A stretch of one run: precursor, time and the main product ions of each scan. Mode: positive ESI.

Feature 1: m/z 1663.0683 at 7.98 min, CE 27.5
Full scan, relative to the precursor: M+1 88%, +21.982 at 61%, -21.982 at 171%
146.9823 (59)
184.0740 (47)
203.4455 (7)
599.5016 (27)
621.4871 (100)
622.4905 (12)
695.5096 (9)
745.4758 (44)
746.4894 (9)
778.5383 (11)
804.5529 (27)
869.8557 (7)
1402.9945 (8)
1450.7947 (8)

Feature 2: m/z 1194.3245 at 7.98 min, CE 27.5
86.0966 (44)
91.9488 (39)
91.9545 (54)
146.9825 (100)
151.8648 (26)
327.3838 (25)
418.1174 (25)
599.5043 (32)
619.4677 (54)
621.4871 (97)
745.4775 (41)
961.8362 (28)

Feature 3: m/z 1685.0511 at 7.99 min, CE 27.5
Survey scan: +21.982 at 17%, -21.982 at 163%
146.9819 (48)
187.3404 (10)
200.5653 (10)
280.8461 (12)
355.3415 (13)
381.3394 (13)
514.9177 (14)
621.4875 (100)
622.4909 (15)
645.4979 (14)
745.4848 (35)
804.5514 (17)
938.0444 (17)
1035.2781 (19)

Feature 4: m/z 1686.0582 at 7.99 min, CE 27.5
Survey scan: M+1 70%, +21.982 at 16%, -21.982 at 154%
146.9824 (50)
184.0731 (13)
286.9908 (11)
320.5100 (9)
356.4361 (12)
408.4340 (11)
621.4866 (100)
622.4944 (26)
699.9449 (11)
745.4819 (33)
804.5593 (24)
806.1973 (11)
1514.5513 (11)
1613.8452 (12)

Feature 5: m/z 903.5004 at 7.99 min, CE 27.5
79.9211 (4)
91.9528 (25)
102.9171 (5)
154.0434 (5)
231.9464 (5)
286.9909 (100)
370.6757 (6)
587.2410 (6)
692.3173 (5)
726.1259 (6)
766.7792 (6)
900.1135 (8)
903.4904 (19)

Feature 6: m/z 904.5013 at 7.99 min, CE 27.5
68.1021 (10)
69.0286 (11)
87.9044 (11)
91.9517 (53)
186.0157 (10)
232.2559 (12)
254.8759 (14)
286.9911 (100)
305.9822 (35)
488.5329 (11)
585.2767 (11)
706.0854 (14)
904.5056 (14)

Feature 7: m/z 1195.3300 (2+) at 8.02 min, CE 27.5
465.2408 (5)
599.5049 (21)
600.5119 (7)
621.4865 (100)
622.4907 (30)
745.4796 (49)
746.4844 (18)
804.5534 (58)
805.5563 (17)

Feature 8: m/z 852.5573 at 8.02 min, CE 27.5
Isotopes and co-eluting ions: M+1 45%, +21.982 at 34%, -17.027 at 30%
86.0967 (14)
91.9513 (100)
114.9565 (10)
146.9820 (33)
184.0742 (53)
206.1546 (11)
230.0077 (14)
233.2430 (14)
346.0227 (13)
476.4013 (13)
643.1390 (14)
669.4844 (36)

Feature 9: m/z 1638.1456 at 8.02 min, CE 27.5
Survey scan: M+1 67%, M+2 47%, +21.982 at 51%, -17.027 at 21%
146.9816 (10)
184.0739 (100)
621.4901 (9)
622.4919 (6)

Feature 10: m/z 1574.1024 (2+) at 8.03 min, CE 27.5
595.4741 (28)
608.4742 (39)
621.4868 (100)
622.4913 (63)
719.4703 (33)
732.4779 (24)
745.4817 (74)
746.4910 (47)
778.5392 (30)
804.5536 (94)
805.5557 (59)
1042.8234 (24)
1134.9839 (23)
2284.4546 (29)

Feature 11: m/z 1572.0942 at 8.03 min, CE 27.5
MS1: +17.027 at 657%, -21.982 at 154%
131.2194 (12)
134.6965 (14)
137.8018 (11)
146.9815 (56)
155.6860 (15)
184.0742 (44)
201.8818 (14)
301.6601 (18)
607.4691 (100)
621.4875 (88)
731.4695 (59)
745.4807 (29)
790.5406 (33)
804.5571 (27)

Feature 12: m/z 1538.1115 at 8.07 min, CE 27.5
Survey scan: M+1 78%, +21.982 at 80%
184.0739 (100)

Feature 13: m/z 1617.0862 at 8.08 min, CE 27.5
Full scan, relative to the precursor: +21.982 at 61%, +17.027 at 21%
184.0740 (100)
839.5952 (4)

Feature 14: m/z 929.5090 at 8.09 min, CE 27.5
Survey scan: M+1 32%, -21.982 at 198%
89.0599 (6)
91.9501 (8)
268.9812 (5)
286.9913 (100)
731.1445 (4)
900.8481 (4)
929.5152 (15)

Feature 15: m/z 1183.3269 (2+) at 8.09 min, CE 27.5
195.3508 (16)
595.4758 (52)
621.4871 (100)
622.4909 (48)
717.9304 (28)
719.4681 (33)
745.4784 (49)
746.4922 (56)
804.5595 (40)
1364.3379 (34)
2145.2598 (40)

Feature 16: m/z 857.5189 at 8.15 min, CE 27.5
86.0966 (5)
184.0740 (100)
185.0775 (11)
283.0198 (12)

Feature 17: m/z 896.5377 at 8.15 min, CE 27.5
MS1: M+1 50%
62.9392 (6)
86.0968 (25)
91.9517 (27)
105.8887 (6)
130.0441 (6)
146.9822 (37)
475.0745 (7)
623.5022 (9)
645.4879 (100)
769.4763 (19)
828.5453 (11)

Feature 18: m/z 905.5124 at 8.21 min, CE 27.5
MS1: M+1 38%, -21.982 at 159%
91.9484 (10)
91.9544 (9)
146.9826 (9)
286.9914 (100)
305.0004 (9)
603.4123 (5)
629.4655 (5)
736.5605 (6)
789.8586 (5)
905.5171 (25)

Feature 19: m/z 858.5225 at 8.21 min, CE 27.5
86.0966 (5)
91.9488 (5)
184.0739 (100)
185.0776 (13)
186.0782 (4)
283.0194 (8)

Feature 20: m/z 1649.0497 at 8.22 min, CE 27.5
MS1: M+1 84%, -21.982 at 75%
135.5787 (21)
146.9819 (59)
195.5513 (26)
206.7033 (25)
256.1284 (28)
340.4997 (33)
341.4841 (31)
621.4890 (100)
622.4933 (70)
705.2272 (37)
787.3401 (35)
804.5449 (38)
1025.9697 (42)

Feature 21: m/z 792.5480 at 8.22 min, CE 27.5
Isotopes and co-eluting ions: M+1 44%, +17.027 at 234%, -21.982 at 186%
86.0966 (8)
91.9512 (16)
146.9817 (5)
184.0739 (100)
185.0777 (9)

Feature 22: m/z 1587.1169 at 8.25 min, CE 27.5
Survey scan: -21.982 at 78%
146.9821 (73)
184.0741 (81)
217.3607 (38)
226.2113 (28)
233.1785 (32)
240.3301 (31)
313.3708 (31)
316.5555 (36)
371.1510 (33)
440.8447 (41)
529.2056 (37)
621.4911 (91)
622.4974 (100)
746.4888 (47)

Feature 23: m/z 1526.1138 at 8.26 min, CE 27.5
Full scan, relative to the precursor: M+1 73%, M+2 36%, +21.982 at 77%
144.7771 (5)
146.9828 (7)
167.2090 (6)
172.0727 (6)
184.0739 (100)
207.0282 (6)
330.5951 (7)
385.4096 (7)
526.0746 (7)
531.4708 (7)
965.5537 (7)
1074.7822 (10)
1248.9899 (7)
1257.6649 (7)

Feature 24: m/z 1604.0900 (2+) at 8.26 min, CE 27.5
251.5545 (55)
281.8051 (52)
348.2299 (56)
429.2648 (64)
439.4610 (59)
595.4758 (76)
596.4806 (69)
674.6410 (62)
779.5441 (75)
2311.3706 (100)
2700.3157 (85)

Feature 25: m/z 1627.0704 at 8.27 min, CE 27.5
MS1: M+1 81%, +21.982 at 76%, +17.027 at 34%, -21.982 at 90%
146.9820 (100)
182.4330 (30)
184.0736 (67)
245.9664 (33)
262.2935 (32)
385.8791 (35)
470.6219 (40)
621.4884 (79)
723.4792 (41)
853.4010 (40)
920.5427 (50)
1210.2390 (45)
1419.0751 (48)
1483.9904 (52)

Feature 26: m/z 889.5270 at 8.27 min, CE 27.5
91.9485 (77)
91.9544 (64)
146.9828 (100)
160.8984 (30)
621.4843 (82)
850.6898 (32)

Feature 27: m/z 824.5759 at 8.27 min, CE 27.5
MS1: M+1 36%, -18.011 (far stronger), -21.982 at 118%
86.0965 (13)
91.9478 (9)
91.9542 (17)
108.1400 (4)
146.9821 (10)
184.0741 (100)
322.2043 (5)
332.8347 (5)
452.2833 (5)
564.3781 (6)
641.5120 (11)
778.7374 (6)

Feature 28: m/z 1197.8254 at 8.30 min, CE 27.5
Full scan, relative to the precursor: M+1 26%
91.9526 (47)
219.1748 (82)
220.1781 (44)
563.2316 (73)
564.2340 (100)
565.2359 (94)
566.2375 (43)
620.2973 (61)
621.2970 (68)
676.3574 (78)
677.3564 (47)
678.3610 (39)
733.4260 (60)
734.4230 (50)

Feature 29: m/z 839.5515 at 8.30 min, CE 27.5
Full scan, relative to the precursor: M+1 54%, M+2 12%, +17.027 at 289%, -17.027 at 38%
91.9483 (63)
91.9541 (86)
146.9825 (100)
656.5170 (51)

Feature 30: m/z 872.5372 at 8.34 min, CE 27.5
86.0968 (22)
91.9521 (100)
118.0295 (11)
146.9821 (47)
204.1439 (14)
229.8821 (15)
348.8422 (13)
621.4859 (73)
647.8982 (13)
745.4783 (24)
804.5433 (26)

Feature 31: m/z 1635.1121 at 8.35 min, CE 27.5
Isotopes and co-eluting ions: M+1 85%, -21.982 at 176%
146.9822 (24)
198.0899 (6)
623.5034 (11)
624.5102 (6)
645.4874 (100)
646.4905 (54)
769.4799 (36)
770.4835 (20)
828.5544 (19)
829.5572 (11)

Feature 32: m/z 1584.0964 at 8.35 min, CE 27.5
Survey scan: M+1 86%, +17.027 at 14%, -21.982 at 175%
146.9821 (32)
542.4932 (26)
543.4996 (9)
595.4714 (45)
645.4872 (100)
646.4895 (30)
647.4954 (11)
666.4838 (17)
667.4880 (10)
719.4618 (18)
769.4808 (41)
770.4857 (14)
778.5384 (13)
828.5540 (23)

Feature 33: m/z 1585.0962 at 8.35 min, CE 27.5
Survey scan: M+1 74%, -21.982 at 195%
146.9822 (55)
184.0739 (14)
198.0901 (16)
542.4890 (20)
543.4996 (14)
595.4722 (60)
596.4769 (27)
645.4869 (100)
646.4921 (78)
666.4918 (17)
719.4691 (23)
769.4827 (31)
770.4815 (27)
828.5540 (20)

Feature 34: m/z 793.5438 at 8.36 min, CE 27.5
86.0964 (75)
91.9499 (45)
118.1158 (12)
127.0047 (13)
146.9821 (100)
184.0737 (96)
276.3283 (13)
542.4930 (97)
588.5093 (16)
610.4891 (54)
666.4893 (74)
710.8036 (13)
725.5685 (16)

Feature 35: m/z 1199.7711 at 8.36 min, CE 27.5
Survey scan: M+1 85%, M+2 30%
91.9525 (100)
218.8405 (19)
391.4077 (18)
443.4341 (17)
585.2780 (16)
702.3074 (18)
834.0140 (21)

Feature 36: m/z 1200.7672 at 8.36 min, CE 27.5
87.9863 (31)
91.9489 (58)
91.9547 (62)
146.9829 (57)
205.0811 (34)
484.0178 (33)
495.2404 (33)
530.0465 (45)
606.0737 (42)
645.4829 (99)
681.5366 (41)
1200.7584 (100)

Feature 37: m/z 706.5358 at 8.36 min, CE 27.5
86.0965 (4)
184.0739 (100)
185.0775 (33)
186.0783 (28)

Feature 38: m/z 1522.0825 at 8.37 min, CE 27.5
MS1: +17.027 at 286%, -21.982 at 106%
114.7801 (5)
120.1942 (5)
184.0738 (100)
185.0774 (5)
198.0900 (6)
295.8020 (5)
346.7809 (6)
542.4937 (6)
600.3533 (5)
645.4870 (7)
666.4839 (6)
667.4828 (5)
1048.0403 (5)
1343.2952 (6)

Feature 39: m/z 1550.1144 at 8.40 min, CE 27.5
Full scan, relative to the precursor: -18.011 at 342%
184.0739 (100)
185.0779 (7)

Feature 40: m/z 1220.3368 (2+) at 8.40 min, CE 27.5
184.0738 (100)
436.4354 (8)
606.5977 (9)
622.4971 (11)
645.4872 (55)
646.4937 (21)
647.4906 (11)
721.5612 (9)
769.4802 (22)
770.4902 (14)
779.0247 (9)
806.5659 (13)
828.5631 (27)
1505.6523 (9)

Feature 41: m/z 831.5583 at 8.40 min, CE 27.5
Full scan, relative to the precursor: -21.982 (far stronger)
86.0967 (34)
87.0997 (8)
91.9504 (35)
146.9822 (82)
147.9859 (7)
148.9865 (9)
184.0740 (100)
185.0777 (6)
309.2790 (6)
626.5121 (12)
646.4869 (15)
647.4958 (25)
648.5009 (67)
772.4793 (11)

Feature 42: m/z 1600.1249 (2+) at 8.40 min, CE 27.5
438.7249 (21)
542.4916 (32)
543.4982 (21)
645.4873 (100)
646.4923 (28)
666.4907 (64)
703.8804 (19)
725.5626 (45)
769.4840 (52)
828.5607 (67)
829.5589 (44)
941.3474 (20)
1168.7679 (21)
2407.8955 (27)

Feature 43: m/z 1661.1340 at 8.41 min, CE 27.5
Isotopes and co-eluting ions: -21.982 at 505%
144.4986 (10)
146.9823 (41)
153.0961 (12)
184.0736 (24)
225.2114 (14)
266.3215 (14)
545.0457 (16)
645.4874 (100)
646.4946 (55)
671.5018 (95)
672.5108 (37)
769.4763 (40)
854.5681 (23)
1208.4041 (24)

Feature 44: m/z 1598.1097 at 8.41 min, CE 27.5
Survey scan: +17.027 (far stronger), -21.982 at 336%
146.9819 (18)
160.7143 (7)
184.0739 (100)
429.1931 (11)
458.5221 (11)
609.4883 (17)
623.5004 (13)
645.4878 (52)
646.4923 (15)
666.4890 (21)
675.2047 (13)
769.4761 (15)
840.8908 (11)

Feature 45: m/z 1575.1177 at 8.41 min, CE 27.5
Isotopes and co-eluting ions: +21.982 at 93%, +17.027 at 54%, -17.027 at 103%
144.3534 (4)
162.9517 (4)
177.2241 (5)
184.0738 (100)
185.0770 (6)
193.5227 (4)
307.6976 (5)
387.5021 (5)
528.0644 (6)
551.5128 (6)
645.4912 (11)
666.4866 (9)
871.2247 (7)

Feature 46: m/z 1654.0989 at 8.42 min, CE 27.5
117.6653 (9)
118.2220 (8)
123.0730 (9)
136.2409 (10)
151.4608 (10)
166.9472 (11)
184.0740 (100)
208.8145 (13)
238.1400 (14)
376.8377 (16)
481.5028 (15)
517.3609 (16)

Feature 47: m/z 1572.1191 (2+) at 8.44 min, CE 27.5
542.4940 (46)
543.4983 (12)
550.3342 (12)
623.5031 (11)
645.4873 (100)
646.4937 (22)
666.4847 (45)
667.4938 (18)
725.5582 (33)
769.4813 (63)
770.4891 (14)
806.5748 (31)
828.5518 (63)
829.5568 (13)

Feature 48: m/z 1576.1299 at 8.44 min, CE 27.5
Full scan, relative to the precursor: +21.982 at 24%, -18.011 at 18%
184.0741 (100)
185.0769 (5)

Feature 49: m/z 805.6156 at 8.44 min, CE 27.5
86.0968 (5)
91.9490 (7)
184.0740 (100)

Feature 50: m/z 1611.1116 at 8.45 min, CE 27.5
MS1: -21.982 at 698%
184.0739 (100)
645.4891 (7)
646.4955 (5)

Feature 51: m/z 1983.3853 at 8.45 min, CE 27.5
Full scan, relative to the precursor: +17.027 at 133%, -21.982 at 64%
140.9008 (8)
178.0495 (11)
182.9787 (9)
184.0740 (100)
198.0899 (17)
283.2152 (12)
329.3972 (13)
478.3304 (21)
645.4924 (21)
666.4904 (22)
849.7680 (14)
1109.2604 (17)

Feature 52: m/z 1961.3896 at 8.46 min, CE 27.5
146.9816 (19)
184.0739 (82)
506.3019 (18)
542.4979 (58)
543.4979 (27)
595.4738 (31)
619.0568 (19)
645.4875 (100)
666.4873 (43)
769.4797 (34)
828.5555 (36)
1069.8632 (25)
1139.4447 (23)
1188.6040 (23)

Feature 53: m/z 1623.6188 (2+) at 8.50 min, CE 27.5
478.3310 (8)
550.3323 (22)
630.1864 (8)
645.4868 (100)
646.4884 (32)
667.4876 (9)
669.4525 (7)
769.4807 (63)
770.4855 (11)
806.5637 (27)
807.5785 (9)
828.5565 (60)
829.5623 (27)
2806.7979 (8)

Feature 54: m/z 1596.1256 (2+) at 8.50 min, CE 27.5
542.4904 (59)
543.4990 (10)
645.4873 (100)
646.4938 (23)
666.4857 (75)
667.4942 (10)
671.5048 (37)
672.5110 (13)
725.5599 (50)
769.4807 (64)
795.4968 (26)
828.5495 (51)
829.5591 (18)
854.5740 (22)

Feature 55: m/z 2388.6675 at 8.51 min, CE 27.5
184.0737 (52)
198.0904 (10)
224.4100 (11)
481.6225 (12)
542.4938 (34)
645.4902 (100)
646.4908 (20)
666.4850 (26)
725.5582 (20)
769.4829 (46)
770.4716 (15)
828.5499 (27)
873.7881 (14)
919.9076 (14)

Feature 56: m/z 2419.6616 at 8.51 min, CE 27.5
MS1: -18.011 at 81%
184.0740 (100)
198.0896 (6)
405.3309 (4)
414.0526 (4)
597.1603 (6)
645.4922 (16)
646.4936 (7)
769.4847 (11)
806.5830 (9)
829.5593 (9)
1183.7668 (6)
1316.6575 (5)
1401.4915 (6)

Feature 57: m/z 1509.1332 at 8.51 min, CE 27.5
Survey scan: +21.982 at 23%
184.0740 (100)

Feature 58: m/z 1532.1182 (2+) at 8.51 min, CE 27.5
542.4926 (80)
543.4955 (38)
623.5079 (5)
645.4879 (60)
646.4921 (36)
666.4859 (100)
667.4889 (53)
725.5591 (56)
726.5638 (37)
769.4804 (38)
770.4867 (23)
828.5546 (36)
829.5548 (23)

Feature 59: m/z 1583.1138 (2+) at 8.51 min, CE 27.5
542.4927 (47)
543.4974 (8)
623.5086 (13)
645.4878 (100)
646.4930 (21)
666.4861 (54)
667.4871 (9)
725.5585 (31)
726.5626 (8)
769.4822 (60)
770.4865 (14)
828.5548 (79)
829.5574 (16)
1601.4769 (5)

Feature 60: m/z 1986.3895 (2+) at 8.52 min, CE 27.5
542.4922 (32)
543.4958 (8)
623.5087 (11)
645.3794 (5)
645.4876 (100)
646.4895 (27)
666.4857 (33)
667.4896 (8)
725.5580 (26)
726.5656 (6)
769.4804 (63)
770.4810 (19)
828.5534 (80)
829.5550 (26)

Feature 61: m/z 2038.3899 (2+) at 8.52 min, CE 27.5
623.5073 (8)
645.4880 (100)
646.4900 (33)
647.4949 (6)
769.4800 (60)
770.4838 (30)
771.4881 (5)
828.5538 (66)
829.5557 (34)
830.5651 (5)
854.5695 (5)

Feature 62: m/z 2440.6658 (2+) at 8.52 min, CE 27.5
479.8248 (6)
623.5101 (8)
636.9840 (7)
645.4872 (100)
646.4921 (20)
769.4828 (85)
770.4856 (13)
828.5538 (91)
829.5616 (14)
1764.0885 (8)
1992.9286 (8)
2152.2290 (9)
2241.8176 (11)

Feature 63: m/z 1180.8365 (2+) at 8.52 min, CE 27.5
542.4918 (68)
543.4962 (30)
623.5099 (10)
645.4876 (100)
646.4915 (54)
647.4993 (9)
666.4868 (80)
667.4874 (28)
725.5577 (29)
726.5625 (16)
769.4823 (53)
770.4821 (32)
828.5543 (37)
829.5583 (26)

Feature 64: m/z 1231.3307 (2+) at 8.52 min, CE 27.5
623.5020 (13)
645.4878 (100)
646.4894 (29)
769.4818 (49)
770.4864 (11)
828.5532 (35)
829.5537 (12)

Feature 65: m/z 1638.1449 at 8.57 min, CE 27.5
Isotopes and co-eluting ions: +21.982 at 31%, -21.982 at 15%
184.0740 (100)
185.0775 (5)

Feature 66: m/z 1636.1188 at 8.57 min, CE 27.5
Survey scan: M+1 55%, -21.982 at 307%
146.9822 (43)
184.0741 (25)
198.0894 (8)
624.5103 (10)
645.4879 (100)
646.4908 (91)
647.4935 (37)
671.5125 (14)
769.4789 (35)
770.4832 (33)
771.4895 (16)
828.5513 (16)
829.5591 (20)
830.5673 (9)

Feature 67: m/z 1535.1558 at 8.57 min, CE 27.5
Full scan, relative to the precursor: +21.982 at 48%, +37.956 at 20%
125.0004 (4)
146.9823 (4)
184.0740 (100)
185.0773 (5)

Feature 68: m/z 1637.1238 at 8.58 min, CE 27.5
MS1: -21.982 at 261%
146.9823 (34)
184.0739 (100)
621.4879 (9)
645.4862 (68)
646.4906 (79)
647.4971 (40)
648.5031 (9)
671.5069 (24)
672.5065 (12)
769.4781 (20)
770.4863 (21)
771.4943 (13)
828.5639 (11)
829.5625 (14)

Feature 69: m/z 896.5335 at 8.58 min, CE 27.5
86.0967 (30)
91.9480 (4)
91.9533 (7)
146.9823 (37)
513.2379 (4)
623.5037 (11)
645.4882 (100)
769.4808 (28)
828.5576 (12)

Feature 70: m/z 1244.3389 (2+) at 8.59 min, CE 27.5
513.2411 (9)
577.5613 (9)
645.4872 (100)
646.4933 (30)
671.5038 (57)
672.5079 (15)
701.5519 (8)
769.4819 (51)
770.4823 (9)
795.4929 (26)
796.5016 (10)
828.5538 (38)
829.5617 (17)
854.5727 (13)

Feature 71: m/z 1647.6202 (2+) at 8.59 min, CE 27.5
542.4913 (12)
577.5660 (11)
623.5028 (12)
645.4891 (100)
646.4956 (16)
671.5056 (27)
701.5605 (21)
769.4811 (61)
770.4836 (12)
795.4924 (22)
828.5527 (59)
829.5626 (14)
854.5729 (22)
2125.7385 (12)

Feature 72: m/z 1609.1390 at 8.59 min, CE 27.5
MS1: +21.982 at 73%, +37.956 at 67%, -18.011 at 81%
146.9817 (19)
184.0737 (100)
368.7699 (12)
542.4941 (39)
645.4846 (41)
646.4887 (19)
666.4861 (32)
671.5064 (50)
672.5068 (18)
769.4862 (16)
795.5032 (21)
854.5690 (17)
969.2265 (17)
1290.8116 (16)

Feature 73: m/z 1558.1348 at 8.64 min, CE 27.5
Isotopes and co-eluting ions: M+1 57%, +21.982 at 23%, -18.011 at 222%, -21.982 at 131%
146.9820 (42)
184.0744 (87)
542.4913 (100)
543.4983 (43)
577.5681 (95)
645.4904 (21)
666.4866 (58)
667.4920 (43)
671.5067 (54)
672.5063 (37)
701.5603 (77)
760.6302 (42)
767.5964 (23)
988.1401 (21)

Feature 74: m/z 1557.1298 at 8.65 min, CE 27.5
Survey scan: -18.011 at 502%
146.9820 (33)
184.0737 (95)
542.4927 (100)
577.5700 (18)
645.4911 (21)
666.4849 (77)
671.4991 (73)
701.5646 (21)
725.5580 (20)
795.4968 (28)
852.5897 (20)
854.5575 (18)
962.8809 (18)
1156.6429 (18)

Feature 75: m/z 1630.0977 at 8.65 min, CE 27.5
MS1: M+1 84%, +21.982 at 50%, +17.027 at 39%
124.9999 (5)
146.9820 (13)
172.0411 (5)
184.0740 (100)
186.0363 (5)
225.8607 (5)
233.6860 (5)
238.1328 (6)
239.8683 (6)
645.4922 (12)
671.5049 (16)
797.7352 (8)
1398.5586 (8)
1468.6548 (9)

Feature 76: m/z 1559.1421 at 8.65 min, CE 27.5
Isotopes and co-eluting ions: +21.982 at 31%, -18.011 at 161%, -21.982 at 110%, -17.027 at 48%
146.9817 (72)
184.0738 (72)
542.4939 (72)
543.4976 (44)
577.5657 (98)
578.5781 (32)
645.4911 (34)
666.4856 (68)
667.4904 (62)
671.5079 (51)
672.5118 (30)
701.5616 (100)
725.5619 (32)
1486.1346 (41)

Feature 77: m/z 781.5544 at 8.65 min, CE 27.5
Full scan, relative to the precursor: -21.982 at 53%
86.0968 (4)
91.9509 (13)
184.0739 (100)
185.0778 (11)

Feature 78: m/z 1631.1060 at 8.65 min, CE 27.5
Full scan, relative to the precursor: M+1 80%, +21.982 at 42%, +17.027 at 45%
146.9819 (9)
184.0739 (100)
185.0770 (5)
216.0434 (4)
234.7799 (4)
277.7958 (5)
312.1180 (5)
468.4601 (5)
550.9121 (6)
578.5795 (6)
645.4874 (8)
874.4899 (7)
1224.6112 (7)

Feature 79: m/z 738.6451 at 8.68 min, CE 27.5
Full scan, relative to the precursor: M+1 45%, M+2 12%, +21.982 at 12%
184.0740 (100)

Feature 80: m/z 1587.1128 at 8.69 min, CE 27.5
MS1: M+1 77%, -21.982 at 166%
146.9822 (93)
184.0737 (47)
549.4924 (19)
571.4727 (49)
572.4799 (27)
671.5029 (100)
672.5058 (68)
695.4706 (27)
754.5415 (29)
755.5370 (19)
795.4987 (28)
796.5058 (26)
854.5736 (16)
855.5846 (18)

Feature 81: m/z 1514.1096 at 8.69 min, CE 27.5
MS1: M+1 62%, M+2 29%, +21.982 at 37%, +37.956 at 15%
184.0739 (100)

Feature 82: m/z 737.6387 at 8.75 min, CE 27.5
184.0740 (100)

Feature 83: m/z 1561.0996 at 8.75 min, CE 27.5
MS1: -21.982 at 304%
146.9820 (44)
184.0738 (29)
549.4901 (9)
571.4686 (22)
599.5038 (9)
621.4882 (100)
622.4958 (16)
645.4889 (13)
695.4677 (15)
745.4756 (36)
754.5401 (12)
777.4782 (7)
804.5555 (34)
1011.3207 (7)

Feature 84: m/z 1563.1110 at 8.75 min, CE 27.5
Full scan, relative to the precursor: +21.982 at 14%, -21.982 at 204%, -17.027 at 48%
146.9821 (17)
184.0738 (100)
198.0901 (4)
621.4869 (25)
622.4913 (16)
623.4978 (5)
745.4824 (10)
746.4844 (6)
782.5699 (5)
804.5568 (7)
805.5644 (4)

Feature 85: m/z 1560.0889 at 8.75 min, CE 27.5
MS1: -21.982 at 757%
146.9817 (54)
184.0735 (81)
350.4917 (20)
427.4271 (24)
440.5883 (26)
571.4739 (31)
621.4896 (100)
645.4886 (48)
670.3333 (27)
694.0993 (25)
695.4742 (25)
745.4873 (35)
799.6646 (33)
838.3595 (27)

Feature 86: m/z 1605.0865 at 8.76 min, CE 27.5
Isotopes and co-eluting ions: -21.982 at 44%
114.0965 (9)
146.9823 (14)
155.0843 (8)
183.0083 (9)
184.0739 (100)
198.0903 (13)
243.1317 (9)
255.6655 (10)
293.1507 (11)
359.5796 (15)
399.9062 (12)
575.8304 (13)
621.4869 (24)
942.1701 (14)

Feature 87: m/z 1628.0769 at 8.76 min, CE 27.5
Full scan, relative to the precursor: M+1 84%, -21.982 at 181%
141.7349 (16)
146.6578 (16)
166.6077 (15)
184.0739 (48)
191.3270 (19)
198.7704 (20)
621.4903 (100)
745.4799 (46)
804.5539 (30)
885.7198 (28)
899.2812 (36)
1121.0024 (27)
1506.5271 (31)

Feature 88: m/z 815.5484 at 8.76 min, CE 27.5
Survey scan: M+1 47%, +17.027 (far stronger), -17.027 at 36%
68.9283 (32)
86.0972 (40)
91.9505 (100)
151.8794 (33)
267.7204 (32)
459.5391 (34)

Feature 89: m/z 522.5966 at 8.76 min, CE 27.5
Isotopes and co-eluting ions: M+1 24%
58.0660 (4)
65.0152 (2)
91.9531 (7)
104.1072 (5)
184.0739 (6)
522.5988 (100)

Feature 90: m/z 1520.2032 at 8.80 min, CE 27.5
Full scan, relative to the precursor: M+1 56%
184.0739 (100)

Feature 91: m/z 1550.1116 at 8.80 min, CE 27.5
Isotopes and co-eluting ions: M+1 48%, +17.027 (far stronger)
184.0738 (100)
185.0777 (13)
621.4880 (16)
804.5573 (7)

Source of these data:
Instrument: Thermo Q Exactive Orbitrap
This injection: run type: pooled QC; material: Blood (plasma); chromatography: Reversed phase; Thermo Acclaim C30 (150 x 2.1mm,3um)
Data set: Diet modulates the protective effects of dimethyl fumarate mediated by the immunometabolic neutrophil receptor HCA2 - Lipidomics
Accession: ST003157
